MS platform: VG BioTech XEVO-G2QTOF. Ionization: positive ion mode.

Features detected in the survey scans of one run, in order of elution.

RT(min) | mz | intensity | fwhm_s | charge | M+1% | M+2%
1.43 | 251.073 | 5.0e2 | 5 | - | - | -
1.43 | 393.998 | 2.3e2 | 5 | - | - | -
1.43 | 277.073 | 2.1e2 | 8 | - | - | -
1.43 | 340.073 | 1.6e2 | 4 | - | - | -
1.44 | 265.107 | 2.0e2 | 6 | - | - | -
1.44 | 382.023 | 1.8e2 | 7 | - | - | -
1.45 | 381.088 | 1.7e2 | 8 | - | - | -
1.48 | 140.002 | 2.4e2 | 7 | - | - | -
1.48 | 245.950 | 1.9e2 | 7 | - | - | -
1.48 | 162.076 | 1.8e2 | 10 | - | - | -
1.48 | 439.980 | 1.7e2 | 8 | - | - | -
1.50 | 409.017 | 5.2e2 | 7 | - | - | -
1.50 | 187.985 | 1.4e2 | 7 | - | - | -
1.51 | 215.012 | 1.8e2 | 6 | - | - | -
1.51 | 435.975 | 1.7e2 | 3 | - | - | -
1.52 | 291.951 | 3.6e2 | 12 | - | - | -
1.52 | 158.003 | 2.3e2 | 7 | - | - | -
1.52 | 174.075 | 1.4e2 | 5 | - | - | -
1.54 | 381.073 | 2.8e2 | 4 | - | - | -
1.54 | 287.975 | 2.3e2 | 8 | - | - | -
1.54 | 193.034 | 2.2e2 | 6 | - | - | -
1.54 | 336.952 | 1.5e2 | 8 | - | - | -
1.55 | 263.005 | 1.8e2 | 3 | - | - | -
1.56 | 381.080 | 3.7e2 | 12 | - | - | -
1.56 | 282.122 | 1.9e2 | 5 | - | - | -
1.56 | 256.127 | 1.8e2 | 7 | - | - | -
1.56 | 277.069 | 1.8e2 | 9 | - | - | -
1.56 | 245.943 | 1.7e2 | 4 | - | - | -
1.56 | 113.963 | 1.4e2 | 7 | - | - | -
1.56 | 206.013 | 1.3e2 | 5 | - | - | -
1.56 | 188.093 | 5.4e2 | 6 | - | - | -
1.56 | 201.957 | 3.8e2 | 4 | - | - | -
1.56 | 170.081 | 3.1e2 | 8 | - | - | -
1.56 | 277.027 | 1.4e2 | 4 | - | - | -
1.57 | 184.985 | 1.5e2 | 3 | - | - | -
1.58 | 130.017 | 1.8e2 | 4 | - | - | -
1.58 | 160.108 | 3.0e2 | 5 | - | - | -
1.58 | 98.984 | 1.5e2 | 2 | - | - | -
1.58 | 146.081 | 1.5e2 | 6 | - | - | -
1.61 | 277.031 | 1.5e2 | 3 | - | - | -
1.62 | 256.131 | 3.8e2 | 10 | - | - | -
1.62 | 130.008 | 1.6e2 | 2 | - | - | -
1.62 | 149.931 | 1.4e2 | 4 | - | - | -
1.62 | 116.069 | 1.4e2 | 11 | - | - | -
1.62 | 165.056 | 3.0e2 | 4 | - | - | -
1.62 | 170.085 | 2.4e2 | 1 | - | - | -
1.62 | 166.070 | 1.8e2 | 6 | - | - | -
1.62 | 291.958 | 1.3e2 | 2 | - | - | -
1.63 | 381.083 | 3.0e2 | 2 | - | - | -
1.63 | 114.054 | 2.1e2 | 1 | - | - | -
1.63 | 344.092 | 3.7e2 | 4 | - | - | -
1.63 | 524.059 | 1.4e2 | 1 | - | - | -
1.63 | 140.007 | 1.4e2 | 4 | - | - | -
1.64 | 113.967 | 1.8e2 | 3 | - | - | -
1.64 | 165.051 | 1.8e2 | 2 | - | - | -
1.64 | 344.100 | 2.4e2 | 3 | - | - | -
1.64 | 241.153 | 2.1e2 | 2 | - | - | -
1.64 | 201.955 | 2.1e2 | 2 | - | - | -
1.64 | 263.954 | 1.9e2 | 2 | - | - | -
1.64 | 160.104 | 1.8e2 | 2 | - | - | -
1.64 | 120.065 | 1.8e2 | 2 | - | - | -
1.64 | 123.055 | 1.7e2 | 10 | - | - | -
1.65 | 182.084 | 5.3e2 | 2 | - | - | -
1.65 | 130.966 | 4.9e2 | 6 | - | - | -
1.65 | 128.950 | 4.7e2 | 6 | - | - | -
1.65 | 381.073 | 2.2e2 | 2 | - | - | -
1.65 | 153.126 | 2.0e2 | 3 | - | - | -
1.65 | 96.959 | 1.6e2 | 2 | - | - | -
1.65 | 428.035 | 1.7e2 | 1 | - | - | -
1.67 | 130.050 | 4.1e2 | 2 | - | - | -
1.67 | 277.032 | 1.6e2 | 1 | - | - | -
1.67 | 664.115 | 1.5e2 | 3 | - | - | -
1.67 | 241.156 | 1.4e2 | 1 | - | - | -
1.67 | 344.092 | 3.9e2 | 2 | - | - | -
1.67 | 98.984 | 2.0e2 | 4 | - | - | -
1.67 | 142.122 | 1.7e2 | 4 | - | - | -
1.67 | 121.065 | 1.3e2 | 0 | - | - | -
1.67 | 175.022 | 3.0e2 | 2 | - | - | -
1.68 | 113.963 | 2.5e2 | 5 | - | - | -
1.68 | 143.961 | 2.2e2 | 7 | - | - | -
1.68 | 135.943 | 1.8e2 | 2 | - | - | -
1.68 | 135.946 | 1.8e2 | 2 | - | - | -
1.68 | 156.967 | 1.5e2 | 4 | - | - | -
1.68 | 143.957 | 1.8e2 | 1 | - | - | -
1.69 | 147.031 | 1.8e2 | 1 | - | - | -
1.69 | 263.957 | 3.3e2 | 2 | - | - | -
1.69 | 182.985 | 1.5e2 | 2 | - | - | -
1.70 | 381.077 | 2.9e2 | 3 | - | - | -
1.70 | 114.053 | 1.9e2 | 2 | - | - | -
1.70 | 291.953 | 1.6e2 | 2 | - | - | -
1.70 | 184.982 | 1.6e2 | 3 | - | - | -
1.70 | 158.009 | 1.4e2 | 3 | - | - | -
1.70 | 203.955 | 1.4e2 | 1 | - | - | -
1.71 | 183.083 | 3.0e2 | 1 | - | - | -
1.71 | 335.944 | 1.8e2 | 7 | - | - | -
1.72 | 139.048 | 2.0e2 | 2 | - | - | -
1.72 | 157.018 | 2.3e2 | 2 | - | - | -
1.72 | 179.048 | 1.3e2 | 3 | - | - | -
1.72 | 130.008 | 2.3e2 | 3 | - | - | -
1.72 | 130.963 | 2.2e2 | 1 | - | - | -
1.72 | 114.056 | 1.4e2 | 2 | - | - | -
1.72 | 190.071 | 1.8e2 | 2 | - | - | -
1.73 | 277.035 | 2.0e2 | 2 | - | - | -
1.73 | 116.070 | 1.8e2 | 3 | - | - | -
1.73 | 142.125 | 2.4e2 | 2 | - | - | -
1.73 | 181.050 | 2.3e2 | 2 | - | - | -
1.74 | 335.937 | 1.5e2 | 4 | - | - | -
1.74 | 309.093 | 1.9e2 | 3 | - | - | -
1.74 | 277.061 | 1.5e2 | 4 | - | - | -
1.75 | 277.069 | 3.5e2 | 4 | - | - | -
1.75 | 127.039 | 2.5e2 | 6 | - | - | -
1.75 | 186.957 | 1.8e2 | 3 | - | - | -
1.76 | 142.120 | 4.2e2 | 4 | - | - | -
1.76 | 123.044 | 1.6e2 | 5 | - | - | -
1.76 | 230.993 | 1.9e2 | 3 | - | - | -
1.79 | 183.084 | 5.0e2 | 4 | - | - | -
1.79 | 170.044 | 3.8e2 | 4 | - | - | -
1.79 | 241.158 | 3.7e2 | 3 | - | - | -
1.79 | 228.123 | 3.2e2 | 5 | - | - | -
1.79 | 102.014 | 1.3e2 | 9 | - | - | -
1.80 | 228.119 | 3.5e2 | 5 | - | - | -
1.80 | 130.088 | 2.8e2 | 4 | - | - | -
1.80 | 130.048 | 2.3e2 | 7 | - | - | -
1.81 | 175.084 | 4.1e2 | 5 | - | - | -
1.81 | 328.128 | 1.8e2 | 5 | - | - | -
1.82 | 328.123 | 1.3e2 | 3 | - | - | -
1.83 | 166.071 | 3.7e2 | 5 | - | - | -
1.83 | 130.008 | 1.7e2 | 4 | - | - | -
1.83 | 381.079 | 1.6e2 | 3 | - | - | -
1.84 | 128.949 | 4.1e2 | 4 | - | - | -
1.84 | 130.085 | 3.0e2 | 6 | - | - | -
1.84 | 322.109 | 2.3e2 | 5 | - | - | -
1.84 | 182.985 | 2.3e2 | 5 | - | - | -
1.84 | 116.072 | 2.3e2 | 8 | - | - | -
1.84 | 156.064 | 2.1e2 | 4 | - | - | -
1.84 | 322.103 | 1.9e2 | 4 | - | - | -
1.84 | 309.088 | 1.5e2 | 7 | - | - | -
1.84 | 339.071 | 1.4e2 | 3 | - | - | -
1.85 | 130.966 | 4.7e2 | 14 | - | - | -
1.86 | 366.134 | 3.3e2 | 1 | - | - | -
1.86 | 382.209 | 2.0e2 | 5 | - | - | -
1.87 | 176.037 | 4.3e2 | 2 | - | - | -
1.87 | 136.062 | 3.1e2 | 2 | - | - | -
1.87 | 318.122 | 3.0e2 | 5 | - | - | -
1.87 | 169.979 | 2.1e2 | 5 | - | - | -
1.87 | 399.071 | 1.4e2 | 5 | - | - | -
1.88 | 156.068 | 1.6e2 | 7 | - | - | -
1.88 | 269.114 | 1.3e2 | 3 | - | - | -
1.88 | 278.119 | 1.4e2 | 4 | - | - | -
1.89 | 237.082 | 1.4e2 | 2 | - | - | -
1.90 | 98.059 | 1.8e2 | 7 | - | - | -
1.90 | 212.090 | 1.7e2 | 5 | - | - | -
1.90 | 405.093 | 1.7e2 | 4 | - | - | -
1.90 | 179.082 | 1.7e2 | 5 | - | - | -
1.90 | 171.994 | 1.6e2 | 7 | - | - | -
1.91 | 184.982 | 2.2e2 | 6 | - | - | -
1.91 | 181.045 | 2.2e2 | 4 | - | - | -
1.91 | 260.111 | 1.9e2 | 3 | - | - | -
1.91 | 127.042 | 1.6e2 | 3 | - | - | -
1.91 | 153.131 | 1.6e2 | 4 | - | - | -
1.93 | 171.067 | 3.4e2 | 4 | - | - | -
1.93 | 200.162 | 1.8e2 | 4 | - | - | -
1.93 | 113.963 | 1.4e2 | 4 | - | - | -
1.93 | 179.077 | 1.3e2 | 5 | - | - | -
1.94 | 143.034 | 2.5e2 | 5 | - | - | -
1.94 | 171.063 | 2.4e2 | 5 | - | - | -
1.94 | 169.975 | 2.2e2 | 7 | - | - | -
1.94 | 194.076 | 1.5e2 | 12 | - | - | -
1.94 | 153.062 | 1.4e2 | 4 | - | - | -
1.95 | 299.068 | 3.2e2 | 5 | - | - | -
1.95 | 307.089 | 2.1e2 | 2 | - | - | -
1.95 | 186.074 | 4.6e2 | 4 | - | - | -
1.95 | 299.065 | 4.3e2 | 2 | - | - | -
1.95 | 412.063 | 2.1e2 | 2 | - | - | -
1.95 | 157.017 | 1.5e2 | 4 | - | - | -
1.95 | 138.058 | 1.4e2 | 6 | - | - | -
1.96 | 229.154 | 5.3e2 | 5 | - | - | -
1.96 | 157.046 | 2.5e2 | 4 | - | - | -
1.96 | 257.111 | 1.7e2 | 4 | - | - | -
1.97 | 409.051 | 3.2e2 | 3 | - | - | -
1.97 | 200.129 | 2.4e2 | 2 | - | - | -
1.97 | 137.060 | 2.3e2 | 8 | - | - | -
1.97 | 310.061 | 1.5e2 | 3 | - | - | -
1.98 | 116.051 | 2.4e2 | 3 | - | - | -
1.98 | 498.006 | 2.0e2 | 7 | - | - | -
1.99 | 165.053 | 5.2e2 | 7 | - | - | -
1.99 | 129.054 | 4.4e2 | 9 | - | - | -
1.99 | 217.070 | 3.7e2 | 5 | - | - | -
2.00 | 165.059 | 3.5e2 | 3 | - | - | -
2.00 | 409.060 | 3.4e2 | 7 | - | - | -
2.00 | 197.077 | 3.3e2 | 4 | - | - | -
2.00 | 202.955 | 2.2e2 | 5 | - | - | -
2.00 | 291.090 | 1.5e2 | 3 | - | - | -
2.01 | 157.049 | 4.7e2 | 7 | - | - | -
2.01 | 357.119 | 2.3e2 | 2 | - | - | -
2.01 | 427.019 | 1.4e2 | 6 | - | - | -
2.02 | 467.053 | 5.4e2 | 8 | - | - | -
2.02 | 139.038 | 4.4e2 | 8 | - | - | -
2.02 | 353.097 | 4.0e2 | 6 | - | - | -
2.02 | 147.064 | 3.8e2 | 4 | - | - | -
2.02 | 307.083 | 3.2e2 | 7 | - | - | -
2.02 | 259.075 | 3.1e2 | 11 | - | - | -
2.02 | 709.199 | 2.6e2 | 4 | - | - | -
2.02 | 145.028 | 1.8e2 | 5 | - | - | -
2.02 | 780.113 | 1.5e2 | 7 | - | - | -
2.02 | 154.991 | 1.4e2 | 3 | - | - | -
2.03 | 308.095 | 4.6e2 | 14 | - | - | -
2.03 | 327.112 | 2.9e2 | 6 | - | - | -
2.03 | 111.045 | 2.9e2 | 9 | - | - | -
2.03 | 410.164 | 2.4e2 | 5 | - | - | -
2.03 | 95.049 | 1.6e2 | 10 | - | - | -
2.03 | 427.037 | 1.4e2 | 8 | - | - | -
2.07 | 147.067 | 5.1e2 | 7 | - | - | -
2.07 | 127.038 | 4.3e2 | 4 | - | - | -
2.07 | 209.093 | 2.8e2 | 8 | - | - | -
2.07 | 292.050 | 1.9e2 | 7 | - | - | -
2.07 | 163.059 | 1.9e2 | 7 | - | - | -
2.07 | 321.054 | 1.6e2 | 5 | - | - | -
2.07 | 114.972 | 1.3e2 | 5 | - | - | -
2.08 | 181.049 | 5.1e2 | 11 | - | - | -
2.08 | 308.090 | 3.9e2 | 9 | - | - | -
2.08 | 291.085 | 2.0e2 | 6 | - | - | -
2.08 | 148.062 | 1.9e2 | 9 | - | - | -
2.08 | 261.036 | 1.5e2 | 5 | - | - | -
2.08 | 135.047 | 1.4e2 | 6 | - | - | -
2.08 | 339.075 | 1.4e2 | 3 | - | - | -
2.09 | 282.156 | 3.0e2 | 3 | - | - | -
2.09 | 153.127 | 1.4e2 | 8 | - | - | -
2.10 | 539.125 | 1.7e2 | 2 | - | - | -
2.10 | 120.082 | 1.3e2 | 9 | - | - | -
2.10 | 171.993 | 2.0e2 | 5 | - | - | -
2.10 | 98.983 | 1.6e2 | 7 | - | - | -
2.10 | 467.049 | 1.4e2 | 2 | - | - | -
2.11 | 180.089 | 5.4e2 | 4 | 1 | 18 | -
2.11 | 141.959 | 3.7e2 | 12 | - | - | -
2.11 | 233.983 | 1.8e2 | 6 | - | - | -
2.11 | 343.151 | 1.3e2 | 6 | - | - | -
2.11 | 209.041 | 1.3e2 | 2 | - | - | -
2.11 | 180.101 | 2.5e2 | 5 | - | - | -
2.11 | 298.110 | 2.5e2 | 3 | - | - | -
2.12 | 539.148 | 1.6e2 | 3 | - | - | -
2.12 | 538.122 | 4.3e2 | 3 | - | - | -
2.12 | 129.018 | 2.6e2 | 12 | - | - | -
2.12 | 200.094 | 1.4e2 | 3 | - | - | -
2.13 | 153.054 | 2.6e2 | 2 | - | - | -
2.13 | 209.048 | 2.5e2 | 2 | - | - | -
2.13 | 309.096 | 1.4e2 | 4 | - | - | -
2.13 | 272.074 | 2.7e2 | 4 | - | - | -
2.13 | 156.967 | 2.1e2 | 3 | - | - | -
2.13 | 113.965 | 1.9e2 | 4 | - | - | -
2.14 | 158.002 | 3.9e2 | 9 | - | - | -
2.14 | 286.141 | 2.4e2 | 5 | - | - | -
2.14 | 476.133 | 1.9e2 | 3 | - | - | -
2.14 | 182.117 | 1.6e2 | 2 | - | - | -
2.14 | 476.119 | 3.8e2 | 3 | - | - | -
2.14 | 130.009 | 2.3e2 | 2 | - | - | -
2.14 | 171.993 | 2.1e2 | 2 | - | - | -
2.15 | 300.145 | 4.8e2 | 3 | - | - | -
2.15 | 141.956 | 3.3e2 | 6 | - | - | -
2.15 | 151.073 | 3.0e2 | 2 | - | - | -
2.15 | 127.572 | 1.9e2 | 4 | - | - | -
2.15 | 370.240 | 1.4e2 | 1 | - | - | -
2.16 | 345.146 | 5.0e2 | 6 | - | - | -
2.16 | 190.107 | 4.7e2 | 2 | - | - | -
2.16 | 169.052 | 1.5e2 | 3 | - | - | -
2.16 | 152.072 | 1.3e2 | 3 | - | - | -
2.16 | 130.967 | 5.1e2 | 16 | - | - | -
2.16 | 144.103 | 2.8e2 | 3 | - | - | -
2.16 | 139.002 | 1.5e2 | 3 | - | - | -
2.17 | 467.047 | 2.4e2 | 5 | - | - | -
2.17 | 409.060 | 1.9e2 | 6 | - | - | -
2.17 | 153.135 | 1.3e2 | 7 | - | - | -
2.17 | 443.155 | 1.3e2 | 4 | - | - | -
2.18 | 353.092 | 2.8e2 | 8 | - | - | -
2.18 | 182.984 | 2.7e2 | 16 | - | - | -
2.18 | 111.043 | 1.9e2 | 4 | - | - | -
2.18 | 427.038 | 1.4e2 | 3 | - | - | -
2.18 | 157.049 | 5.1e2 | 5 | - | - | -
2.18 | 110.019 | 2.3e2 | 4 | - | - | -
2.18 | 426.029 | 2.2e2 | 5 | - | - | -
2.18 | 373.109 | 1.9e2 | 6 | - | - | -
2.18 | 143.038 | 1.6e2 | 7 | - | - | -
2.19 | 129.053 | 3.3e2 | 3 | - | - | -
2.19 | 371.093 | 3.2e2 | 4 | - | - | -
2.19 | 426.021 | 1.8e2 | 5 | - | - | -
2.22 | 356.099 | 3.2e2 | 6 | - | - | -
2.22 | 111.046 | 1.8e2 | 3 | - | - | -
2.22 | 186.951 | 1.6e2 | 7 | - | - | -
2.22 | 112.018 | 1.5e2 | 5 | - | - | -
2.22 | 113.059 | 1.4e2 | 6 | - | - | -
2.22 | 128.955 | 1.5e2 | 6 | - | - | -
2.22 | 89.506 | 1.3e2 | 3 | - | - | -
2.23 | 251.141 | 1.4e2 | 5 | - | - | -
2.24 | 337.098 | 3.7e2 | 6 | - | - | -
2.24 | 385.095 | 2.3e2 | 4 | - | - | -
2.24 | 130.007 | 1.9e2 | 3 | - | - | -
2.24 | 467.061 | 1.9e2 | 5 | - | - | -
2.24 | 135.043 | 1.6e2 | 5 | - | - | -
2.24 | 167.068 | 3.8e2 | 3 | - | - | -
2.24 | 385.087 | 2.9e2 | 3 | - | - | -
2.24 | 225.085 | 2.1e2 | 2 | - | - | -
2.24 | 190.144 | 1.9e2 | 2 | - | - | -
2.24 | 311.114 | 1.8e2 | 3 | - | - | -
2.24 | 409.042 | 1.4e2 | 2 | - | - | -
2.25 | 138.054 | 3.3e2 | 5 | - | - | -
2.25 | 167.073 | 3.3e2 | 4 | - | - | -
2.25 | 184.988 | 1.8e2 | 8 | - | - | -
2.25 | 168.072 | 1.8e2 | 3 | - | - | -
2.26 | 353.085 | 3.0e2 | 4 | - | - | -
2.26 | 127.039 | 1.8e2 | 5 | - | - | -
2.27 | 289.091 | 2.9e2 | 3 | - | - | -
2.27 | 103.054 | 2.3e2 | 2 | - | - | -
2.27 | 308.095 | 2.0e2 | 5 | - | - | -
2.28 | 169.977 | 3.2e2 | 8 | - | - | -
2.28 | 158.572 | 1.3e2 | 3 | - | - | -
2.30 | 543.220 | 4.0e2 | 3 | - | - | -
2.30 | 485.217 | 3.1e2 | 3 | - | - | -
2.30 | 181.073 | 2.6e2 | 6 | - | - | -
2.30 | 135.571 | 1.9e2 | 4 | - | - | -
2.31 | 517.156 | 4.9e2 | 3 | - | - | -
2.31 | 325.088 | 2.2e2 | 3 | - | - | -
2.31 | 190.141 | 1.5e2 | 7 | - | - | -
2.31 | 183.071 | 1.5e2 | 4 | - | - | -
2.31 | 333.154 | 3.0e2 | 3 | - | - | -
2.31 | 181.086 | 2.7e2 | 5 | - | - | -
2.31 | 183.065 | 2.4e2 | 8 | - | - | -
2.31 | 171.100 | 2.0e2 | 4 | - | - | -
2.31 | 308.084 | 1.8e2 | 7 | - | - | -
2.31 | 113.055 | 1.3e2 | 5 | - | - | -
2.32 | 127.073 | 4.0e2 | 4 | - | - | -
2.32 | 376.137 | 2.3e2 | 5 | - | - | -
2.32 | 371.099 | 1.6e2 | 5 | - | - | -
2.32 | 98.983 | 1.5e2 | 10 | - | - | -
2.33 | 127.077 | 3.7e2 | 5 | - | - | -
2.33 | 709.201 | 2.7e2 | 6 | - | - | -
2.33 | 109.063 | 1.3e2 | 4 | - | - | -
2.36 | 137.060 | 5.4e2 | 4 | - | - | -
2.36 | 111.019 | 4.5e2 | 3 | - | - | -
2.36 | 365.189 | 3.5e2 | 3 | - | - | -
2.36 | 422.201 | 2.9e2 | 5 | - | - | -
2.36 | 210.112 | 2.5e2 | 4 | - | - | -
2.36 | 337.098 | 2.0e2 | 3 | - | - | -
2.36 | 416.097 | 1.7e2 | 4 | - | - | -
2.36 | 128.951 | 3.7e2 | 30 | - | - | -
2.36 | 199.985 | 1.7e2 | 4 | - | - | -
2.36 | 709.173 | 1.5e2 | 5 | - | - | -
2.36 | 142.085 | 1.3e2 | 2 | - | - | -
2.37 | 359.091 | 3.5e2 | 2 | - | - | -
2.37 | 182.984 | 2.6e2 | 2 | - | - | -
2.37 | 113.963 | 2.3e2 | 4 | - | - | -
2.37 | 365.201 | 2.1e2 | 4 | - | - | -
2.37 | 251.141 | 2.0e2 | 3 | - | - | -
2.37 | 110.021 | 2.6e2 | 6 | - | - | -
2.37 | 148.060 | 2.2e2 | 1 | - | - | -
2.37 | 143.039 | 1.8e2 | 3 | - | - | -
2.37 | 227.103 | 1.6e2 | 1 | - | - | -
2.38 | 251.137 | 2.1e2 | 8 | - | - | -
2.38 | 182.961 | 1.6e2 | 3 | - | - | -
2.38 | 384.112 | 3.1e2 | 2 | - | - | -
2.39 | 96.959 | 1.5e2 | 2 | - | - | -
2.39 | 151.038 | 1.3e2 | 2 | - | - | -
2.40 | 202.951 | 4.7e2 | 16 | - | - | -
2.40 | 279.138 | 2.1e2 | 2 | - | - | -
2.40 | 158.117 | 2.1e2 | 3 | - | - | -
2.40 | 171.994 | 1.6e2 | 3 | - | - | -
2.40 | 129.017 | 1.3e2 | 12 | - | - | -
2.41 | 155.033 | 4.0e2 | 3 | - | - | -
2.41 | 158.003 | 4.0e2 | 24 | - | - | -
2.41 | 125.061 | 1.5e2 | 4 | - | - | -
2.41 | 113.060 | 1.4e2 | 3 | - | - | -
2.41 | 171.065 | 1.4e2 | 2 | - | - | -
2.41 | 169.965 | 1.3e2 | 2 | - | - | -
2.41 | 169.975 | 2.3e2 | 4 | - | - | -
2.41 | 102.012 | 1.5e2 | 2 | - | - | -
2.41 | 131.071 | 1.4e2 | 1 | - | - | -
2.41 | 137.023 | 2.2e2 | 3 | - | - | -
2.41 | 112.017 | 1.5e2 | 21 | - | - | -
2.42 | 186.956 | 2.6e2 | 14 | - | - | -
2.42 | 331.082 | 2.4e2 | 2 | - | - | -
2.42 | 184.097 | 1.7e2 | 3 | - | - | -
2.43 | 202.108 | 3.5e2 | 3 | - | - | -
2.43 | 221.601 | 3.0e2 | 2 | - | - | -
2.43 | 251.141 | 2.0e2 | 7 | - | - | -
2.43 | 177.057 | 4.2e2 | 8 | - | - | -
2.43 | 299.140 | 3.1e2 | 6 | - | - | -
2.43 | 383.058 | 2.0e2 | 2 | - | - | -
2.44 | 177.053 | 2.3e2 | 7 | - | - | -
2.44 | 148.057 | 1.7e2 | 11 | - | - | -
2.44 | 116.069 | 1.7e2 | 13 | - | - | -
2.45 | 182.081 | 3.2e2 | 6 | - | - | -
2.45 | 762.100 | 2.9e2 | 8 | - | - | -
2.45 | 693.207 | 2.3e2 | 10 | - | - | -
2.47 | 296.146 | 5.1e2 | 7 | - | - | -
2.47 | 736.146 | 4.7e2 | 7 | 1 | 48 | -
2.47 | 181.048 | 4.5e2 | 7 | - | - | -
2.47 | 158.082 | 4.1e2 | 5 | - | - | -
2.47 | 157.048 | 3.8e2 | 8 | - | - | -
2.47 | 356.101 | 3.7e2 | 9 | - | - | -
2.47 | 762.118 | 3.3e2 | 8 | 1 | 60 | -
2.47 | 129.054 | 3.2e2 | 8 | - | - | -
